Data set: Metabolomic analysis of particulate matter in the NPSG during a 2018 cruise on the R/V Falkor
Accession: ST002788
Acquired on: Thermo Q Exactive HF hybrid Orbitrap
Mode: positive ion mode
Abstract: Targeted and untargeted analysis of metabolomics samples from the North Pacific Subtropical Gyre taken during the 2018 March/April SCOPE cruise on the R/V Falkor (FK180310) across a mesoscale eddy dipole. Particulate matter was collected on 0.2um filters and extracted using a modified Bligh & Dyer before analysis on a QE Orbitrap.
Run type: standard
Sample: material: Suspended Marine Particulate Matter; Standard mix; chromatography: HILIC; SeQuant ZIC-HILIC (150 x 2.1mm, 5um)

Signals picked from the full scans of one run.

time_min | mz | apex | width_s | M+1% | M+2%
14.97 | 195.102 | 4.5e4 | 250 | - | -
14.97 | 163.133 | 3.4e4 | 11 | - | -
14.98 | 115.059 | 4.0e4 | 21 | - | -
14.98 | 280.999 | 3.1e4 | 6 | - | -
14.98 | 126.103 | 3.0e4 | 5 | - | -
14.98 | 153.076 | 2.9e4 | 8 | - | -
15.03 | 223.133 | 3.4e4 | 8 | - | -
15.03 | 244.191 | 3.4e4 | 7 | - | -
15.03 | 244.155 | 3.2e4 | 18 | - | -
15.04 | 152.107 | 3.4e4 | 47 | - | -
15.04 | 236.052 | 3.3e4 | 12 | - | -
15.06 | 119.069 | 3.7e4 | 25 | - | -
15.07 | 201.002 | 3.7e4 | 12 | - | -
15.07 | 88.051 | 3.5e4 | 5 | - | -
15.07 | 228.232 | 3.4e4 | 15 | - | -
15.09 | 112.087 | 4.6e4 | 19 | - | -
15.09 | 145.028 | 4.0e4 | 24 | - | -
15.10 | 97.001 | 4.1e4 | 24 | - | -
15.10 | 543.942 | 3.7e4 | 27 | - | -
15.10 | 192.954 | 3.6e4 | 14 | - | -
15.10 | 301.165 | 3.4e4 | 17 | - | -
15.10 | 267.159 | 3.3e4 | 14 | - | -
15.10 | 330.965 | 3.2e4 | 5 | - | -
15.10 | 102.029 | 3.0e4 | 5 | - | -
15.12 | 250.129 | 4.5e4 | 69 | - | -
15.12 | 332.207 | 3.5e4 | 9 | - | -
15.15 | 187.144 | 4.1e4 | 5 | - | -
15.15 | 122.940 | 3.2e4 | 94 | - | -
15.15 | 223.133 | 3.2e4 | 7 | - | -
15.16 | 191.957 | 4.4e4 | 22 | - | -
15.16 | 156.102 | 3.9e4 | 35 | - | -
15.16 | 163.098 | 3.6e4 | 55 | - | -
15.18 | 255.123 | 3.3e4 | 14 | - | -
15.19 | 115.087 | 1.1e5 | 29 | - | -
15.19 | 196.093 | 9.1e4 | 20 | - | -
15.19 | 227.303 | 4.1e4 | 79 | - | -
15.19 | 289.000 | 3.1e4 | 8 | - | -
15.19 | 237.149 | 3.1e4 | 6 | - | -
15.19 | 232.119 | 3.1e4 | 8 | - | -
15.21 | 269.138 | 3.9e4 | 49 | - | -
15.25 | 60.058 | 3.1e4 | 7 | - | -
15.27 | 410.971 | 3.4e4 | 38 | - | -
15.27 | 244.191 | 3.2e4 | 10 | - | -
15.28 | 70.066 | 1.1e5 | 43 | - | -
15.28 | 177.127 | 3.5e4 | 17 | - | -
15.28 | 222.149 | 3.4e4 | 29 | - | -
15.30 | 283.154 | 3.1e4 | 26 | - | -
15.31 | 74.033 | 5.0e4 | 20 | - | -
15.31 | 284.295 | 3.8e4 | 11 | - | -
15.31 | 172.133 | 3.8e4 | 40 | - | -
15.33 | 396.037 | 4.5e4 | 120 | - | -
15.33 | 197.154 | 4.5e4 | 152 | - | -
15.33 | 544.939 | 4.1e4 | 41 | - | -
15.33 | 88.051 | 3.7e4 | 14 | - | -
15.33 | 136.076 | 3.2e4 | 16 | - | -
15.33 | 191.957 | 3.0e4 | 9 | - | -
15.34 | 226.103 | 9.1e4 | 23 | - | -
15.34 | 145.097 | 5.3e4 | 35 | - | -
15.34 | 241.004 | 4.3e4 | 109 | - | -
15.34 | 151.098 | 4.1e4 | 62 | - | -
15.34 | 480.940 | 3.7e4 | 23 | - | -
15.34 | 648.886 | 3.5e4 | 24 | - | -
15.34 | 364.233 | 3.4e4 | 34 | - | -
15.36 | 145.935 | 4.2e4 | 35 | - | -
15.36 | 543.942 | 4.1e4 | 26 | - | -
15.36 | 93.041 | 3.6e4 | 9 | - | -
15.36 | 137.082 | 3.4e4 | 9 | - | -
15.37 | 128.071 | 9.8e4 | 33 | - | -
15.37 | 140.082 | 6.1e4 | 4 | - | -
15.37 | 330.965 | 4.0e4 | 8 | - | -
15.37 | 163.133 | 3.7e4 | 14 | - | -
15.37 | 289.000 | 3.6e4 | 8 | - | -
15.37 | 376.233 | 3.6e4 | 11 | - | -
15.37 | 102.128 | 3.6e4 | 41 | - | -
15.37 | 244.155 | 3.4e4 | 14 | - | -
15.37 | 145.028 | 3.2e4 | 18 | - | -
15.39 | 207.098 | 4.5e4 | 24 | - | -
15.39 | 276.181 | 3.7e4 | 8 | - | -
15.39 | 153.077 | 3.5e4 | 43 | - | -
15.40 | 177.055 | 4.1e4 | 33 | - | -
15.40 | 201.001 | 4.0e4 | 22 | - | -
15.40 | 280.002 | 3.7e4 | 37 | - | -
15.42 | 647.884 | 4.1e4 | 39 | - | -
15.42 | 199.181 | 3.7e4 | 82 | - | -
15.42 | 139.087 | 3.5e4 | 25 | - | -
15.42 | 169.134 | 3.5e4 | 21 | - | -
15.43 | 104.082 | 8.4e4 | 72 | - | -
15.43 | 367.094 | 6.7e4 | 11 | - | -
15.43 | 112.087 | 5.9e4 | 10 | - | -
15.43 | 112.062 | 5.0e4 | 10 | - | -
15.43 | 186.112 | 5.0e4 | 24 | - | -
15.43 | 312.017 | 4.8e4 | 71 | - | -
15.43 | 131.082 | 4.7e4 | 13 | - | -
15.43 | 96.056 | 4.6e4 | 16 | - | -
15.43 | 240.986 | 4.5e4 | 7 | - | -
15.43 | 108.056 | 4.2e4 | 112 | - | -
15.43 | 154.098 | 3.7e4 | 22 | - | -
15.43 | 142.123 | 3.3e4 | 15 | - | -
15.46 | 348.202 | 4.9e4 | 64 | - | -
15.46 | 310.988 | 4.5e4 | 132 | - | -
